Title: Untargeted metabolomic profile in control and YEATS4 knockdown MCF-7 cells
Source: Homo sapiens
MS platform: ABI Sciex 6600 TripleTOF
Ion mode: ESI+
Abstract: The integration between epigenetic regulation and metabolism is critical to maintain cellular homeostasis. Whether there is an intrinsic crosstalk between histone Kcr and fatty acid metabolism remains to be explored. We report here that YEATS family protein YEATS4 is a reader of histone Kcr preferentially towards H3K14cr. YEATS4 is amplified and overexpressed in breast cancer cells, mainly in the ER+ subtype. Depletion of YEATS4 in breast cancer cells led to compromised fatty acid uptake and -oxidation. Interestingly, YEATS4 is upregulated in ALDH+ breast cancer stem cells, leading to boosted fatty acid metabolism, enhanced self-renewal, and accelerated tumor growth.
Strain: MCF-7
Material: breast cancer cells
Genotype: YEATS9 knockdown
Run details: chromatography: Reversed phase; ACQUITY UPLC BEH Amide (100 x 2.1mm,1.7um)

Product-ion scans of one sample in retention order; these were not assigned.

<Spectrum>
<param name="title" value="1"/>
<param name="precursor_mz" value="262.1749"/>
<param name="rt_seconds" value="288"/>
<mz>59.050 60.082 85.030 144.106 145.055 262.174</mz>
<height>69 53 1000 38 50 38</height>
</Spectrum>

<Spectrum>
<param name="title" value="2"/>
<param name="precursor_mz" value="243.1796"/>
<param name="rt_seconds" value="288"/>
<mz>58.066 72.082 84.084 98.097 100.979 116.109 197.171 243.180</mz>
<height>181 38 84 25 21 25 1000 789</height>
</Spectrum>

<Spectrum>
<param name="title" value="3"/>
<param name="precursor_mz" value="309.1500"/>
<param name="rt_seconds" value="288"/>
<mz>81.047 122.076 140.057 170.070 188.081</mz>
<height>32 427 42 1000 401</height>
</Spectrum>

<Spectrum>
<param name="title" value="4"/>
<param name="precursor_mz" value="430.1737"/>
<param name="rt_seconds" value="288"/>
<mz>85.032 122.075 127.042 129.109 136.066 140.055 145.057 170.071 188.079 268.117 430.179</mz>
<height>40 229 41 32 1000 32 25 410 228 213 337</height>
</Spectrum>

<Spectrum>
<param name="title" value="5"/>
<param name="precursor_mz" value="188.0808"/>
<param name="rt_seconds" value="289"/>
<mz>56.964 58.067 58.998 65.038 72.081 84.082 87.029 95.064 99.027 100.084 106.067 107.076 115.056 118.069 139.052 140.057 152.055 170.069</mz>
<height>56 56 56 111 246 139 83 56 460 83 83 197 83 111 974 323 492 1000</height>
</Spectrum>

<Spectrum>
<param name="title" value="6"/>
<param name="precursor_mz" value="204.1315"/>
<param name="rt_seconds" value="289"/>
<mz>60.083 85.032</mz>
<height>53 1000</height>
</Spectrum>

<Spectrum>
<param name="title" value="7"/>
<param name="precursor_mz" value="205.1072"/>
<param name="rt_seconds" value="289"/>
<mz>60.081 85.032 86.034 100.023</mz>
<height>71 1000 430 57</height>
</Spectrum>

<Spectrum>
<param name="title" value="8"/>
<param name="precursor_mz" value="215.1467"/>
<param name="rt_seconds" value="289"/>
<mz>44.050 57.057 60.083 70.067 71.070 72.081 85.032 86.035 98.976 100.021 112.924 116.070 144.112 145.058 154.937</mz>
<height>30 30 74 74 30 1000 349 250 154 44 44 30 30 30 59</height>
</Spectrum>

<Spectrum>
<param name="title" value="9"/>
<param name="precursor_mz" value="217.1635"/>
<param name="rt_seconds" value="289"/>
<mz>42.034 45.034 51.902 54.985 56.053 56.964 60.082 70.067 71.954 72.082 74.062 84.083 98.979 111.044 112.079 116.071 171.152 217.160</mz>
<height>48 48 48 95 48 95 191 95 95 143 95 143 531 143 95 143 1000 239</height>
</Spectrum>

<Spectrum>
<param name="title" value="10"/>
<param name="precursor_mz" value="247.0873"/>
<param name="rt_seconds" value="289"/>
<mz>57.035 70.067 72.080 73.088 83.060 84.043 85.028 101.069 106.969 116.074 134.066 136.065 144.031 148.073 161.984 164.938 171.150 184.081</mz>
<height>333 667 333 333 333 333 333 333 333 667 333 1000 667 333 333 333 333 333</height>
</Spectrum>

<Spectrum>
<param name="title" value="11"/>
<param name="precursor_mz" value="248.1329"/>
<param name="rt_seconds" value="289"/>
<mz>40.971 56.967 70.068 81.999 85.032 93.997 103.926 112.007 113.073 114.056 115.091 116.073 118.088 126.060 159.082 185.099 205.984 208.002</mz>
<height>70 70 773 140 105 70 70 70 1000 519 105 140 70 70 198 70 70 70</height>
</Spectrum>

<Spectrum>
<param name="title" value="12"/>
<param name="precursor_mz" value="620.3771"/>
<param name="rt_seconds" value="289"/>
<mz>99.098 124.048 133.171 155.040 156.094 165.838 181.200 184.072 185.086 215.949 228.898 248.928 260.277 266.724 274.282 321.097 544.411 620.368</mz>
<height>46 46 46 46 46 46 92 46 46 46 46 92 46 46 46 92 92 1000</height>
</Spectrum>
